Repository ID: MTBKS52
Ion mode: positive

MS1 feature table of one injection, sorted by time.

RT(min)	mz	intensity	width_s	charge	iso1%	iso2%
6.11	672.195	1.5e1	6	-	-	-
6.12	169.980	1.7e1	5	-	-	-
6.12	1310.027	1.0e1	4	-	-	-
6.13	102.097	2.7e1	8	-	-	-
6.13	110.018	1.5e1	5	-	-	-
6.14	669.184	2.1e1	3	-	-	-
6.15	128.954	3.9e1	24	-	-	-
6.15	111.986	1.4e1	4	-	-	-
6.17	182.985	2.2e1	8	-	-	-
6.18	100.512	1.3e1	6	-	-	-
6.18	112.960	1.1e1	4	-	-	-
6.18	142.965	1.0e1	5	-	-	-
6.20	659.216	2.3e1	4	-	-	-
6.20	102.094	2.0e1	7	-	-	-
6.21	158.963	5.9e1	6	-	-	-
6.22	1123.238	1.7e1	5	-	-	-
6.22	114.968	1.2e1	3	-	-	-
6.22	557.164	5.4e1	4	-	-	-
6.22	112.018	2.2e1	43	-	-	-
6.24	115.078	1.7e1	3	-	-	-
6.24	227.032	1.1e1	4	-	-	-
6.25	110.023	1.5e1	8	-	-	-
6.25	112.961	1.0e1	4	-	-	-
6.26	155.002	3.2e1	18	-	-	-
6.26	139.966	8.1e0	4	-	-	-
6.29	179.144	3.8e1	4	-	-	-
6.29	209.156	2.5e1	3	-	-	-
6.29	161.140	1.9e1	7	-	-	-
6.29	110.019	1.9e1	5	-	-	-
6.30	613.161	2.5e1	5	-	-	-
6.30	394.251	9.9e0	3	-	-	-
6.31	185.986	1.0e1	2	-	-	-
6.32	130.970	3.2e1	16	-	-	-
6.32	895.289	1.0e1	4	-	-	-
6.34	155.002	3.5e1	6	-	-	-
6.34	442.268	1.7e1	4	-	-	-
6.35	182.992	1.9e1	7	-	-	-
6.35	115.966	1.0e1	4	-	-	-
6.37	112.016	2.1e1	4	-	-	-
6.38	547.295	3.9e1	3	-	-	-
